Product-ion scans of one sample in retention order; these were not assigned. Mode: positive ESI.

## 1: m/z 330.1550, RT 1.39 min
#mass | rel_int
320.8747 | 15
313.1402 | 25
312.2135 | 9
311.0452 | 3
303.9551 | 7
302.8133 | 29
295.1868 | 5
289.0057 | 4
286.2086 | 3
272.0689 | 11
271.0906 | 2
270.1345 | 4
268.1858 | 4
267.2388 | 4
258.0678 | 12
256.1334 | 4
250.9334 | 3
219.1499 | 3
213.0432 | 3
207.0101 | 100
201.1349 | 3
197.2107 | 5
188.0494 | 2
186.9092 | 7
185.9600 | 52
176.9540 | 3
145.0157 | 13
90.9508 | 2

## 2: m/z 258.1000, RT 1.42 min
#mass | rel_int
241.1397 | 100
240.2734 | 23
222.9309 | 4
222.2826 | 29
217.0965 | 2
216.0017 | 5
212.2519 | 6
205.8765 | 3
198.0719 | 7
186.1190 | 6
164.1788 | 3
155.0757 | 3
142.1645 | 15
137.1065 | 6
122.0573 | 4
117.0668 | 6
106.1246 | 4

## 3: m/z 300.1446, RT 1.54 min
#mass | rel_int
300.1459 | 100
283.0910 | 94
282.2191 | 41
265.1813 | 25
258.2431 | 24
257.1076 | 7
255.1102 | 5
254.0939 | 18
253.0926 | 7
242.0488 | 5
241.0704 | 50
239.0163 | 17
237.1185 | 4
220.1463 | 5
207.9987 | 6
200.0980 | 9
193.0617 | 18
183.1023 | 11
168.0718 | 10
159.1502 | 6
148.9233 | 5
143.8637 | 5
142.0872 | 5
122.9349 | 15
114.0734 | 10
98.0661 | 5
97.0278 | 15
77.8967 | 6

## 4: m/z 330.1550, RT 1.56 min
#mass | rel_int
320.8899 | 8
313.2036 | 13
312.3514 | 12
311.2145 | 5
307.0107 | 2
302.8471 | 26
290.0142 | 2
272.1423 | 5
271.1797 | 4
270.2408 | 4
269.2350 | 7
268.3267 | 3
258.2047 | 5
257.3197 | 2
255.1709 | 3
245.0053 | 4
241.2031 | 4
213.1522 | 2
207.0667 | 100
187.2380 | 5
186.0697 | 31
145.0230 | 6
124.0506 | 2

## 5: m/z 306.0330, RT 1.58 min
#mass | rel_int
306.0329 | 100
288.0224 | 2
275.9860 | 2
265.9906 | 8
247.9793 | 1
226.8857 | 1
148.9884 | 9
138.9928 | 35
120.9821 | 14

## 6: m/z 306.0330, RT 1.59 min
#mass | rel_int
289.1165 | 75
288.1012 | 95
285.8049 | 7
278.9667 | 100
278.3177 | 32
274.0854 | 8
272.0078 | 7
270.0468 | 23
269.1364 | 22
267.8725 | 19
264.1135 | 11
257.2247 | 13
247.0718 | 8
246.0822 | 9
243.2002 | 19
238.1661 | 9
221.0523 | 30
211.0603 | 5
208.1794 | 15
207.1392 | 10
200.1406 | 11
187.0269 | 5
169.1132 | 13
165.0337 | 9
162.1567 | 6
138.0453 | 15
124.1586 | 8
121.1051 | 6

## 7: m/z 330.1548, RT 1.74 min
#mass | rel_int
320.8904 | 6
313.2823 | 15
312.3211 | 16
311.3421 | 5
302.9283 | 16
295.1356 | 4
287.2574 | 2
271.1068 | 5
259.3226 | 4
258.1725 | 5
256.3148 | 4
255.1919 | 4
249.0754 | 3
239.1446 | 3
233.1948 | 3
228.0901 | 2
215.1696 | 2
207.0416 | 100
198.1337 | 2
197.1420 | 3
190.1011 | 2
187.1189 | 3
186.0158 | 32
169.1355 | 4
144.9947 | 11
124.0363 | 6
123.0285 | 4
88.1075 | 3

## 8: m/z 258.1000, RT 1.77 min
#mass | rel_int
241.0378 | 100
239.9795 | 66
239.1716 | 12
230.2664 | 9
229.0077 | 17
227.1140 | 5
223.1541 | 30
217.0391 | 14
214.0999 | 19
213.1580 | 17
212.1727 | 6
199.8821 | 5
198.0402 | 12
197.0580 | 7
195.0468 | 5
194.0164 | 4
187.1805 | 8
186.1891 | 14
183.1859 | 6
178.1011 | 5
142.0515 | 13
128.0002 | 12
123.1438 | 13
110.9580 | 6
105.9122 | 13
101.8823 | 7
84.9465 | 7
59.0258 | 4

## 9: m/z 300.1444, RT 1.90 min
#mass | rel_int
283.1399 | 100
282.0780 | 52
280.8863 | 5
272.1108 | 17
270.2448 | 3
265.2987 | 6
264.1715 | 5
259.0468 | 3
257.1586 | 6
255.9632 | 3
255.2180 | 13
254.0951 | 4
241.1084 | 3
240.0144 | 11
238.2433 | 3
232.1366 | 3
222.0423 | 13
215.8210 | 3
209.8765 | 5
200.0692 | 6
198.2450 | 7
196.0917 | 2
175.8232 | 4
168.1552 | 11
165.0443 | 2
154.9065 | 4
138.0706 | 7
128.9127 | 3

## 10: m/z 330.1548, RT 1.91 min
#mass | rel_int
320.9009 | 10
313.2440 | 13
312.2683 | 9
304.0092 | 3
302.8929 | 15
289.0794 | 3
272.2274 | 11
270.1209 | 4
268.9977 | 3
268.2642 | 2
267.0578 | 2
258.2453 | 6
256.2238 | 3
255.2077 | 6
253.9873 | 3
207.1010 | 100
186.0941 | 21
165.0904 | 3
145.0746 | 9

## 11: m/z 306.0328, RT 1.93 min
#mass | rel_int
306.0327 | 100
288.0226 | 2
275.9858 | 2
265.9904 | 8
247.9789 | 1
226.8855 | 1
148.9883 | 9
138.9927 | 35
120.9820 | 13

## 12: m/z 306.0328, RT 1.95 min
#mass | rel_int
290.9156 | 5
289.2228 | 31
288.2964 | 72
279.0512 | 100
271.2980 | 6
269.7979 | 46
261.2118 | 4
257.0617 | 4
249.2032 | 5
248.2163 | 28
247.2614 | 19
243.0069 | 4
240.0773 | 3
229.1358 | 5
221.2671 | 3
206.9573 | 5
204.1140 | 10
194.1749 | 12
187.0852 | 5
181.1255 | 5
179.1017 | 3
177.0091 | 5
168.9043 | 13
151.8349 | 27
135.9362 | 7
124.0381 | 5
112.1177 | 10

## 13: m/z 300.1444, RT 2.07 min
#mass | rel_int
283.1623 | 58
282.1981 | 100
279.1462 | 8
271.8064 | 18
268.3095 | 6
265.1805 | 3
258.1051 | 25
254.2320 | 6
247.2933 | 6
242.1887 | 3
240.0372 | 28
239.0675 | 6
229.2598 | 7
223.0110 | 3
212.1633 | 9
210.1328 | 5
209.1219 | 2
205.1517 | 3
186.0759 | 6
184.1905 | 10
177.0774 | 5
167.9164 | 41
160.1631 | 4
156.1072 | 2
155.0895 | 2
124.0255 | 2

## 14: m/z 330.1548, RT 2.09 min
#mass | rel_int
320.9122 | 13
313.2018 | 16
312.1520 | 13
311.2313 | 3
302.7870 | 21
295.2556 | 6
287.0880 | 16
272.1839 | 11
270.2819 | 8
268.2466 | 4
266.9837 | 3
258.0411 | 3
206.9809 | 100
188.0874 | 2
187.0883 | 4
186.0950 | 29
165.1367 | 2
145.0572 | 3
123.0279 | 2

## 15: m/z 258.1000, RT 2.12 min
#mass | rel_int
241.1744 | 100
240.1771 | 49
235.0804 | 2
231.2718 | 6
230.1672 | 3
223.1443 | 14
216.9431 | 2
216.2631 | 4
212.1895 | 11
204.2369 | 3
201.1485 | 3
199.0328 | 3
198.2052 | 10
194.8776 | 2
194.0968 | 3
186.0233 | 23
173.0190 | 6
171.2146 | 2
161.1277 | 8
153.0907 | 4
151.9702 | 3
141.1026 | 3
138.1447 | 3
132.9420 | 4
123.1173 | 6
121.0717 | 3
106.1354 | 4

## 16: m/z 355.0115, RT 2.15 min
#mass | rel_int
347.3701 | 7
345.9684 | 7
340.9513 | 3
337.8846 | 4
337.0606 | 86
332.7770 | 2
328.0268 | 4
319.2841 | 4
313.1061 | 5
311.1099 | 26
310.3681 | 9
309.0594 | 100
296.1630 | 5
295.0516 | 52
292.9601 | 37
279.1953 | 2
267.0187 | 2
263.1642 | 4
257.0073 | 2
247.2914 | 12
239.0758 | 5
238.2800 | 2
235.1562 | 2
231.2507 | 3
225.0318 | 3
178.1783 | 3

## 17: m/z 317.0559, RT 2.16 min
#mass | rel_int
300.0399 | 17
299.0807 | 100
295.1472 | 7
289.8251 | 9
288.9764 | 97
274.0643 | 3
271.0211 | 86
270.1955 | 3
259.1099 | 13
257.0353 | 2
256.1164 | 9
255.3096 | 6
194.1361 | 2
193.1101 | 5
189.2082 | 4
186.8345 | 2
181.0899 | 2
164.9384 | 3
158.0235 | 3
144.0819 | 4
143.0181 | 4
137.0279 | 3
129.0546 | 7

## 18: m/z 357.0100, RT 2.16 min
#mass | rel_int
357.0085 | 100
347.9085 | 2
345.8923 | 1
338.9985 | 2
326.8537 | 14
316.8581 | 26
313.0194 | 1
311.0030 | 15
310.0094 | 1
298.8466 | 2
296.9873 | 17
295.9940 | 1
295.0097 | 1
267.9681 | 12
267.0133 | 2
252.9975 | 2
247.0925 | 11
240.9967 | 1
237.9219 | 1
229.0818 | 1
227.9259 | 2
143.0816 | 2

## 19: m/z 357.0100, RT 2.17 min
#mass | rel_int
348.8238 | 11
348.0541 | 49
341.1011 | 3
340.0508 | 19
339.0566 | 100
329.9017 | 16
327.1231 | 4
313.0033 | 11
312.1842 | 11
311.0088 | 96
310.0780 | 8
309.1236 | 6
299.0655 | 13
298.0916 | 14
297.0446 | 35
295.9639 | 11
294.9302 | 49
283.2373 | 7
281.2293 | 4
265.2292 | 11
246.9939 | 16
241.0626 | 7
233.1818 | 4
229.1044 | 6
208.2187 | 5
193.0790 | 5
177.0621 | 8
121.0633 | 8

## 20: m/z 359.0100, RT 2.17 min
#mass | rel_int
359.0075 | 100
349.9058 | 1
328.8520 | 29
319.8591 | 2
318.8563 | 60
315.0175 | 2
313.0020 | 14
312.0050 | 1
300.8443 | 4
298.9862 | 17
297.9896 | 2
297.0074 | 1
269.9662 | 17
269.0121 | 3
267.9683 | 9
254.9965 | 2
247.0924 | 12
229.9231 | 2
143.0816 | 2

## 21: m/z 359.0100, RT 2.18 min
#mass | rel_int
349.9125 | 14
342.2455 | 100
341.0066 | 76
339.8872 | 25
339.0473 | 18
331.8189 | 22
331.0757 | 8
326.9059 | 6
318.1088 | 16
315.1040 | 14
313.9727 | 7
312.9561 | 77
312.1422 | 7
300.1667 | 7
299.0268 | 80
297.0651 | 54
296.0311 | 12
286.9434 | 7
271.1399 | 12
270.0314 | 7
254.8282 | 7
254.1187 | 7
252.7515 | 6
247.1352 | 7
243.0222 | 15
197.1368 | 8
164.9486 | 8
112.9163 | 11

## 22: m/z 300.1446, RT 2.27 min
#mass | rel_int
285.9745 | 3
285.2234 | 3
283.0336 | 56
282.1266 | 100
276.9231 | 2
272.1120 | 28
269.0311 | 3
268.2342 | 4
267.1426 | 7
265.0900 | 5
264.2461 | 5
255.9435 | 11
254.1482 | 21
252.2086 | 8
243.8465 | 3
240.1535 | 4
236.0922 | 4
232.1861 | 3
228.2598 | 3
222.9930 | 10
210.0128 | 3
199.1523 | 3
187.9333 | 3
184.2184 | 2
168.0923 | 2
156.9979 | 6
143.1495 | 3
100.1098 | 2

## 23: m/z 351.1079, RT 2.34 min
#mass | rel_int
348.0505 | 4
333.2874 | 100
332.2913 | 18
331.2805 | 13
323.2948 | 4
319.1561 | 15
315.2778 | 8
309.2993 | 9
305.2032 | 13
304.3608 | 6
293.2266 | 26
255.1525 | 4
250.1002 | 4
237.1722 | 5
231.1676 | 7
219.1311 | 18
218.1740 | 48
211.1154 | 49
210.0526 | 53
192.8985 | 4
192.1941 | 8
172.0499 | 27
171.0755 | 30
164.0599 | 10
163.0031 | 8
160.0629 | 6
144.1576 | 4
109.0880 | 8

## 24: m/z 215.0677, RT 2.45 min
#mass | rel_int
197.0601 | 4
182.8931 | 3
164.9767 | 9
136.9823 | 3
118.9728 | 100
100.9910 | 23
96.9734 | 9
83.0355 | 16
71.0267 | 5

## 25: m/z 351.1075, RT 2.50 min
#mass | rel_int
184.1226 | 22
171.1205 | 100
143.8962 | 25
99.9840 | 21

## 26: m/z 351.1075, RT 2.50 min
#mass | rel_int
332.3990 | 62
319.2783 | 9
316.2756 | 31
315.1469 | 16
312.9545 | 10
309.2461 | 26
307.1315 | 26
293.0669 | 47
291.8698 | 26
290.9783 | 12
289.2727 | 15
275.2710 | 11
260.1192 | 46
254.1021 | 69
218.1122 | 34
212.1950 | 16
211.1501 | 49
210.1931 | 38
209.1907 | 11
192.2116 | 21
179.0440 | 25
173.1735 | 8
172.1788 | 30
171.0564 | 100
162.7939 | 20
131.0380 | 26
117.0949 | 15
94.8942 | 20

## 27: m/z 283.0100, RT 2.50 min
#mass | rel_int
265.3015 | 26
241.1754 | 7
239.1437 | 19
225.1905 | 3
223.2710 | 2
221.1425 | 8
209.1750 | 2
195.1674 | 21
177.0916 | 100
135.0365 | 3
132.9936 | 99
89.0437 | 57

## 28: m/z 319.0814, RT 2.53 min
#mass | rel_int
304.8505 | 3
302.1862 | 70
301.2128 | 77
299.3316 | 18
296.7891 | 7
296.1054 | 13
286.0756 | 10
277.0673 | 6
273.2255 | 7
259.1417 | 100
257.2484 | 7
255.2737 | 6
250.2513 | 16
225.0755 | 3
191.1024 | 18
190.0715 | 7
185.1951 | 46
177.0877 | 4
145.0878 | 9
136.0506 | 37
132.8309 | 13
131.0400 | 5
127.0001 | 9
109.0563 | 28
99.0456 | 4
97.0834 | 5
95.1052 | 7

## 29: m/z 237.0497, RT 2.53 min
#mass | rel_int
220.1534 | 5
219.1366 | 41
218.2252 | 19
205.0242 | 100
179.0612 | 6
177.1028 | 10
175.1931 | 4
171.0687 | 6
166.1491 | 2
164.0659 | 14
161.0459 | 2
159.1470 | 5
153.0897 | 3
146.1082 | 3
144.1715 | 3
141.0592 | 3
125.1121 | 3
123.0095 | 3
119.0057 | 33
105.0419 | 5
95.0155 | 2

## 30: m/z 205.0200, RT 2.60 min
#mass | rel_int
188.1039 | 100
187.0800 | 39
177.1197 | 13
173.1010 | 4
163.0108 | 34
161.1484 | 6
160.0811 | 8
159.1029 | 26
148.9548 | 61
147.0451 | 6
145.0899 | 12
139.0872 | 3
132.0938 | 7
105.0880 | 5
104.0473 | 16

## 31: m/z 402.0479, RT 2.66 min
#mass | rel_int
393.1989 | 11
385.2352 | 100
383.3614 | 31
370.1980 | 91
369.2088 | 47
356.3648 | 19
355.2433 | 13
354.2199 | 9
342.2513 | 8
338.2763 | 9
328.2659 | 21
322.2991 | 8
320.2046 | 21
319.3935 | 10
309.1497 | 8
308.2019 | 20
285.3318 | 8
271.1816 | 22
270.1658 | 11
254.1097 | 12
235.1607 | 8
231.1546 | 11
226.1226 | 12
200.9841 | 13
197.0951 | 10
195.1484 | 9
125.1223 | 10
97.0347 | 13

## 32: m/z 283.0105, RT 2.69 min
#mass | rel_int
265.1526 | 54
264.0255 | 8
255.2609 | 5
251.1370 | 10
247.2843 | 7
241.0667 | 7
239.1198 | 18
238.1424 | 4
237.2094 | 7
225.2688 | 7
223.1816 | 8
221.0910 | 12
208.9435 | 8
200.7631 | 14
198.0514 | 4
195.0758 | 14
193.0608 | 6
184.0657 | 3
179.0287 | 5
176.9749 | 100
175.1377 | 5
151.1284 | 4
150.0232 | 5
137.0905 | 3
134.9309 | 4
133.0553 | 94
123.9074 | 6
89.0724 | 55

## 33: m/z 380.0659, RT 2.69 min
#mass | rel_int
380.0662 | 100
374.7328 | 3
358.7955 | 2
356.9132 | 3
336.0765 | 18
263.0992 | 5
191.0348 | 3
147.9456 | 3
147.8199 | 3
128.9500 | 2

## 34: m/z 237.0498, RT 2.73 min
#mass | rel_int
220.1275 | 7
219.0952 | 56
218.0945 | 8
209.0906 | 5
206.2401 | 4
205.0693 | 100
201.1275 | 13
195.1295 | 10
193.1931 | 6
191.1406 | 9
181.0869 | 9
179.0050 | 16
177.1297 | 6
175.1132 | 4
167.2136 | 3
165.0887 | 3
164.0423 | 23
162.9865 | 28
160.0382 | 18
159.0112 | 18
149.0734 | 4
131.0335 | 3
120.9873 | 7
118.9994 | 13
117.1023 | 4
105.1021 | 8
104.0269 | 56
103.1369 | 5

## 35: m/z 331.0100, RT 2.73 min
#mass | rel_int
331.0112 | 100
258.0955 | 5
186.0582 | 58
176.0494 | 6
145.1044 | 38

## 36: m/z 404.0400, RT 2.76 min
#mass | rel_int
395.4815 | 17
387.2929 | 96
386.3039 | 100
385.2671 | 49
372.1687 | 39
371.0945 | 40
369.1940 | 19
360.2911 | 16
357.1124 | 33
346.1611 | 18
345.1460 | 28
344.1601 | 35
330.2013 | 24
329.1720 | 30
326.1476 | 15
322.0349 | 45
271.1038 | 73
269.1742 | 45
267.1993 | 22
263.1904 | 23
255.1795 | 73
212.1677 | 18
211.0904 | 33
197.0569 | 33
183.1329 | 40
181.0458 | 41
150.9611 | 18
137.0046 | 21

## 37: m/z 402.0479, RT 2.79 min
#mass | rel_int
392.7147 | 20
385.2855 | 100
384.1433 | 86
383.2533 | 67
370.0945 | 59
369.0797 | 67
365.2855 | 23
356.2881 | 20
349.1515 | 22
343.1997 | 22
342.1905 | 34
341.2627 | 25
327.1344 | 17
321.1850 | 62
320.0842 | 33
313.2590 | 41
285.1071 | 19
271.1381 | 19
269.1227 | 16
263.0637 | 43
253.1357 | 19
234.0477 | 33
230.0402 | 21
220.2739 | 16
201.1013 | 27
197.0415 | 17
195.0084 | 23
123.9469 | 20

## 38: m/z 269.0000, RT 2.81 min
#mass | rel_int
238.9250 | 3
237.9208 | 5
229.9241 | 3
228.9290 | 5
227.9256 | 10
218.8649 | 2
186.9954 | 26
186.9124 | 4
179.9592 | 5
104.9921 | 100

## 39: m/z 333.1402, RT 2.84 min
#mass | rel_int
315.2352 | 100
301.0714 | 30
274.2820 | 8
273.1478 | 36
263.8622 | 9
263.1499 | 52
262.1025 | 10
261.2085 | 3
257.2606 | 12
245.1030 | 6
235.2396 | 9
221.2369 | 16
187.1705 | 6
185.1586 | 6
165.1413 | 3
107.9990 | 5
99.1284 | 11

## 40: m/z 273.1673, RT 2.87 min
#mass | rel_int
256.3036 | 70
245.2149 | 18
241.1546 | 66
237.0084 | 25
230.9879 | 17
229.2552 | 21
227.2479 | 100
217.2535 | 14
215.1505 | 16
213.2365 | 22
204.9539 | 20
198.1184 | 53
190.8499 | 36
189.1901 | 23
187.1832 | 26
156.9602 | 20
151.1507 | 12
141.1584 | 24
139.0762 | 14
137.9441 | 21
134.1265 | 15
133.0148 | 18
126.0001 | 16
125.1127 | 41
118.9560 | 18
109.0750 | 20
101.0658 | 38
91.0594 | 25

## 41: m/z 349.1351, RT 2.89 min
#mass | rel_int
340.6862 | 11
331.1900 | 100
330.1942 | 6
322.0519 | 5
317.1030 | 9
313.3196 | 20
307.2205 | 7
305.2837 | 13
303.1842 | 15
299.1926 | 18
290.9612 | 7
274.0876 | 5
261.9238 | 6
261.1645 | 6
257.1728 | 8
251.0998 | 11
247.1082 | 9
233.1830 | 5
227.0420 | 15
210.1090 | 20
209.0508 | 14
207.0314 | 7
180.9337 | 5
170.0618 | 24
146.8923 | 8
107.0688 | 9
105.0358 | 8
89.0181 | 6

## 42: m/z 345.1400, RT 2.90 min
#mass | rel_int
328.2635 | 79
327.1255 | 100
317.1432 | 19
313.1208 | 36
309.2228 | 44
299.1213 | 14
291.2488 | 44
285.0049 | 21
284.1591 | 58
271.0910 | 53
269.2634 | 16
263.1594 | 19
262.0275 | 34
255.1533 | 29
249.2958 | 13
233.9950 | 24
217.1070 | 32
197.1251 | 16
189.0123 | 14
188.1364 | 14
184.0017 | 17
176.8943 | 18
173.1936 | 18
169.1366 | 29
160.0911 | 13
155.0533 | 30
107.0025 | 19
101.9562 | 27

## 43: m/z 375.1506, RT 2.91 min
#mass | rel_int
357.2891 | 5
280.1369 | 60
279.1300 | 100
97.0836 | 3
96.0385 | 14

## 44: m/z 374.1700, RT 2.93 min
#mass | rel_int
374.1658 | 19
279.0934 | 100
113.0597 | 3
96.0806 | 93

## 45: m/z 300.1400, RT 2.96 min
#mass | rel_int
283.0534 | 100
282.1796 | 55
277.1308 | 21
268.1186 | 16
259.2289 | 61
258.2499 | 5
257.2496 | 3
256.0586 | 3
254.1995 | 9
241.1656 | 13
240.0581 | 5
239.1645 | 3
227.1450 | 3
226.0441 | 5
225.0104 | 4
208.0735 | 3
206.9787 | 2
196.1797 | 3
168.1232 | 8
137.9005 | 3
123.8706 | 4
123.0889 | 4
84.9988 | 6

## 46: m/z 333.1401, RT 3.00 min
#mass | rel_int
316.2254 | 22
315.2961 | 100
314.3554 | 11
306.0783 | 41
305.2497 | 27
301.0106 | 33
297.2249 | 28
275.1300 | 21
273.1591 | 16
272.2121 | 54
269.9300 | 11
269.2303 | 7
263.0471 | 9
259.1716 | 13
247.2463 | 17
245.0999 | 10
237.2829 | 9
235.1203 | 13
230.7774 | 8
229.9437 | 8
179.0286 | 20
166.0427 | 10
163.0480 | 11
147.1223 | 8
145.0409 | 27
106.9803 | 12
105.0124 | 16
85.0967 | 8

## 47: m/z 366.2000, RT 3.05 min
#mass | rel_int
366.2016 | 3
356.9213 | 26
342.8206 | 6
338.9109 | 6
336.8382 | 14
326.8539 | 44
316.8579 | 97
308.8318 | 3
298.8465 | 7
279.0931 | 100
277.9522 | 27
267.9683 | 4
227.9255 | 6

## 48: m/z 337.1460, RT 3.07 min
#mass | rel_int
279.0930 | 100

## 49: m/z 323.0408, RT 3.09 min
#mass | rel_int
306.1055 | 5
305.2636 | 82
299.9183 | 4
291.1801 | 13
290.1024 | 7
287.2393 | 11
281.8160 | 17
281.0637 | 67
280.0974 | 100
278.9985 | 18
277.1678 | 13
269.2799 | 5
265.2356 | 15
263.1396 | 17
253.1698 | 4
249.2003 | 4
245.0786 | 8
233.1651 | 8
225.1913 | 4
207.1911 | 6
193.1658 | 4
189.1425 | 4
175.0482 | 34
142.8966 | 7
141.0337 | 5
130.9500 | 7
123.0245 | 7
116.9821 | 28

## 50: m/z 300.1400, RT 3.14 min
#mass | rel_int
283.2508 | 100
282.1381 | 24
268.1959 | 22
264.1040 | 6
255.8923 | 3
253.2601 | 4
241.2856 | 11
239.2616 | 7
227.1382 | 4
224.1180 | 5
223.1917 | 5
214.1796 | 12
198.1717 | 11
167.1230 | 5
93.0826 | 8

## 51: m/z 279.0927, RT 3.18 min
#mass | rel_int
261.2414 | 2
214.1770 | 4
211.9160 | 4
205.0378 | 100
175.0578 | 4
149.1930 | 16

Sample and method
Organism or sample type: Homo sapiens
MS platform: LTQ Velos ETD
Method: LC-MS/MS lipidomics, positive mode
Clinical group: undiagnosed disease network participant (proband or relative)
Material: blood plasma
Project: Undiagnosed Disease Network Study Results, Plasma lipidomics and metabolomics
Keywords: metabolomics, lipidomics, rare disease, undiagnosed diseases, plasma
